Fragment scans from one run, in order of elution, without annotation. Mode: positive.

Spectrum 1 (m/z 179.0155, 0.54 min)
101.0020 / 100 | 108.9691 / 5 | 119.0105 / 5 | 139.0059 / 5 | 140.0088 / 10 | 140.9949 / 4 | 159.0053 / 6

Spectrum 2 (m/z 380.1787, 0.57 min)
81.0714 / 6 | 83.0480 / 6 | 85.0288 / 11 | 95.0599 / 3 | 95.9659 / 8 | 107.0870 / 4 | 110.0701 / 38 | 117.9886 / 4 | 127.0308 / 4 | 149.0914 / 3 | 152.0818 / 15 | 156.0761 / 11 | 157.0722 / 4 | 181.0828 / 5 | 183.1020 / 4 | 194.9929 / 4 | 198.0879 / 17 | 199.0900 / 3 | 200.0611 / 4 | 217.0024 / 3 | 292.1579 / 21 | 318.1741 / 7 | 334.1687 / 11 | 338.1711 / 38 | 339.1713 / 6 | 361.0508 / 4 | 362.1741 / 4 | 380.1785 / 100

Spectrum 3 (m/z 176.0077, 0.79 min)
76.9978 / 7 | 79.0192 / 11 | 86.0020 / 62 | 86.0859 / 8 | 86.9907 / 9 | 95.0066 / 100 | 97.9269 / 6 | 104.0112 / 39 | 116.0088 / 24 | 125.0079 / 13 | 138.9705 / 7 | 146.0018 / 13

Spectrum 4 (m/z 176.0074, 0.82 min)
76.9958 / 14 | 88.0013 / 13 | 88.0820 / 11 | 95.0079 / 100 | 95.9974 / 10 | 104.0132 / 37 | 105.0125 / 9 | 116.0050 / 38 | 118.9439 / 6 | 125.0087 / 16 | 146.0064 / 7 | 173.0074 / 6

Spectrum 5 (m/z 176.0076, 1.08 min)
79.0210 / 8 | 85.9918 / 11 | 86.0047 / 11 | 86.9916 / 11 | 87.9893 / 5 | 95.0059 / 100 | 104.0129 / 65 | 107.0015 / 14 | 116.0046 / 53 | 137.9307 / 7 | 145.1622 / 8 | 152.9877 / 5

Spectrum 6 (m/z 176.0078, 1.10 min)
86.0041 / 25 | 88.0474 / 5 | 89.9955 / 8 | 95.0090 / 100 | 95.9977 / 12 | 104.0136 / 51 | 107.0004 / 16 | 115.9968 / 13 | 125.0099 / 8 | 146.0048 / 16

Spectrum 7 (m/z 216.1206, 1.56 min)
76.9991 / 7 | 86.0040 / 16 | 95.0093 / 100 | 96.0067 / 21 | 97.0075 / 12 | 104.0137 / 34 | 105.0113 / 6 | 116.0070 / 34 | 117.0049 / 28 | 118.0007 / 10 | 118.9939 / 5 | 125.0096 / 5 | 126.0092 / 14 | 127.0056 / 6 | 147.0054 / 23 | 158.0162 / 5 | 180.1044 / 5

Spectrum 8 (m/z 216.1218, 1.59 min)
77.0017 / 7 | 86.0032 / 68 | 87.0043 / 19 | 94.9767 / 6 | 95.0088 / 100 | 96.0078 / 29 | 96.9878 / 4 | 99.9859 / 8 | 104.0146 / 82 | 105.0111 / 20 | 106.9996 / 11 | 107.9949 / 9 | 108.9929 / 6 | 109.9983 / 5 | 115.0140 / 5 | 116.0044 / 20 | 117.0024 / 13 | 118.0000 / 21 | 118.9980 / 5 | 119.9879 / 5 | 125.0132 / 41 | 125.8386 / 8 | 126.0084 / 24 | 146.0081 / 23 | 147.0082 / 28 | 198.1144 / 4

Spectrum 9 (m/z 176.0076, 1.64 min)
77.0003 / 10 | 77.9699 / 9 | 86.0027 / 15 | 95.0094 / 100 | 95.9992 / 9 | 102.9538 / 7 | 103.9974 / 9 | 104.0185 / 27 | 116.0105 / 14 | 136.9571 / 6 | 137.0053 / 14 | 146.0106 / 14

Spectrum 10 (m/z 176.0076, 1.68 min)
77.9873 / 4 | 79.0239 / 5 | 86.0043 / 21 | 95.0097 / 100 | 95.0596 / 9 | 95.9995 / 6 | 100.9802 / 7 | 104.0171 / 18 | 107.0038 / 4 | 109.9936 / 8 | 116.0067 / 22 | 120.9647 / 12 | 125.0111 / 7

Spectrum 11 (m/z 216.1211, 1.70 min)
78.0000 / 6 | 85.9875 / 7 | 86.0041 / 30 | 87.0057 / 15 | 87.0490 / 7 | 88.0010 / 26 | 94.9653 / 10 | 95.0098 / 100 | 96.0054 / 37 | 97.0084 / 15 | 98.9970 / 7 | 99.0087 / 8 | 99.9837 / 9 | 104.0133 / 66 | 105.0119 / 11 | 108.0116 / 7 | 108.9996 / 7 | 116.0038 / 29 | 117.0099 / 18 | 117.9974 / 14 | 125.0110 / 30 | 126.0089 / 20 | 138.0004 / 6 | 146.0069 / 38 | 147.0068 / 39 | 178.0051 / 7 | 180.1021 / 31 | 198.1190 / 8

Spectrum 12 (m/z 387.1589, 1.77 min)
103.0551 / 8 | 110.0589 / 7 | 111.0540 / 10 | 126.0674 / 7 | 138.1030 / 10 | 151.0943 / 11 | 152.9467 / 13 | 166.0857 / 6 | 170.9568 / 16 | 173.0430 / 9 | 182.0459 / 7 | 183.9917 / 8 | 186.0928 / 15 | 188.9670 / 17 | 189.9714 / 7 | 197.8544 / 8 | 199.0656 / 8 | 201.9725 / 8 | 203.0591 / 22 | 207.0966 / 18 | 211.1176 / 5 | 256.1353 / 8 | 264.0004 / 5 | 308.9744 / 6 | 341.1794 / 16 | 387.1629 / 100

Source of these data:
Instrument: Maxis II HD Bruker q-TOF
Run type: standard
Title: NIH NGC Natural Products 2406 Standards analyzed by untargeted LC-MS/MS in positive ionization mode - part 1
